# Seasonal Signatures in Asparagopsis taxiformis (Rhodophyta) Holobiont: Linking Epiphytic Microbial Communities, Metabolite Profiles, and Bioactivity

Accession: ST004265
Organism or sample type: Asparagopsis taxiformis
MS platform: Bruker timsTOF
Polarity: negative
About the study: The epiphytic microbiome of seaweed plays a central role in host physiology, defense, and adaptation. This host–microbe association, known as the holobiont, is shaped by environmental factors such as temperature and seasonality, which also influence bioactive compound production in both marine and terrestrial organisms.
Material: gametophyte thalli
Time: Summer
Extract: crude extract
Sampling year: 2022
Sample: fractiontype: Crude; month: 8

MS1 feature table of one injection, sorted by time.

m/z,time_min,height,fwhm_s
522.870,0.48,7.1e3,9
132.927,0.48,6.6e3,5
364.647,0.48,5.4e3,5
138.023,0.48,5.4e3,9
322.696,0.48,5.1e3,5
368.643,0.48,5.0e3,5
622.747,0.48,4.7e3,7
198.869,0.48,4.6e3,7
142.918,0.48,4.5e3,21
556.804,0.48,4.5e3,7
176.897,0.48,4.5e3,12
200.866,0.48,4.3e3,10
554.808,0.48,3.9e3,7
178.894,0.48,3.9e3,12
375.014,0.48,3.8e3,7
172.843,0.51,9.1e5,7
170.845,0.51,4.4e5,7
174.841,0.51,4.4e5,7
218.832,0.51,3.0e5,7
220.830,0.51,1.9e5,7
216.833,0.51,1.8e5,7
214.835,0.51,8.8e4,7
128.893,0.51,6.1e4,7
262.822,0.51,4.8e4,5
236.937,0.51,3.1e4,7
242.834,0.51,2.6e4,7
103.004,0.51,1.6e4,9
238.934,0.51,1.6e4,7
126.936,0.51,1.6e4,5
130.891,0.51,1.5e4,5
507.194,0.51,1.3e4,11
240.836,0.51,1.3e4,9
128.036,0.51,1.3e4,13
152.039,0.51,1.1e4,9
128.933,0.51,1.1e4,5
346.739,0.51,1.1e4,18
348.737,0.51,9.4e3,19
499.090,0.51,9.1e3,9
495.073,0.51,8.1e3,12
326.834,0.51,8.0e3,7
282.884,0.51,6.8e3,5
339.039,0.51,6.8e3,10
200.881,0.51,5.8e3,9
344.742,0.51,5.8e3,7
280.887,0.51,5.7e3,7
452.900,0.51,5.5e3,7
304.787,0.51,5.5e3,18
160.062,0.51,5.3e3,9
324.836,0.51,5.2e3,7
518.996,0.51,5.1e3,9
609.095,0.51,5.1e3,7
384.846,0.51,5.0e3,9
460.896,0.51,4.9e3,7
520.995,0.51,4.7e3,9
386.844,0.51,4.0e3,9
540.900,0.51,3.9e3,9
286.740,0.54,2.3e6,9
284.742,0.54,1.2e6,9
288.738,0.54,1.1e6,9
242.791,0.54,2.2e5,7
264.837,0.54,1.7e5,6
266.835,0.54,1.6e5,6
240.793,0.54,1.6e5,7
244.932,0.54,1.4e5,6
335.085,0.54,5.8e4,11
244.788,0.54,5.3e4,9
334.727,0.54,5.0e4,14
332.729,0.54,4.7e4,14
134.986,0.54,4.3e4,11
222.929,0.54,2.7e4,11
283.029,0.54,2.6e4,13
417.088,0.54,2.3e4,11
220.931,0.54,2.3e4,11
356.989,0.54,2.1e4,7
354.991,0.54,1.9e4,7
176.981,0.54,1.8e4,13
355.001,0.54,1.6e4,11
136.983,0.54,1.4e4,11
299.099,0.54,1.4e4,15
438.991,0.54,1.0e4,9
436.993,0.54,8.9e3,9
228.834,0.54,8.6e3,7
311.041,0.54,8.5e3,7
458.898,0.54,7.5e3,11
477.098,0.54,7.3e3,7
258.812,0.54,6.2e3,9
311.051,0.54,5.9e3,11
120.910,0.54,5.7e3,13
118.912,0.54,5.5e3,13
414.947,0.54,5.2e3,9
208.912,0.54,5.0e3,11
214.862,0.54,4.5e3,7
318.994,0.54,4.3e3,11
171.007,0.54,4.0e3,12
200.824,0.54,3.8e3,7
393.044,0.54,3.7e3,9
201.026,0.57,3.3e5,14
312.824,0.57,4.1e4,11
343.038,0.57,3.0e4,11
359.015,0.57,1.9e4,13
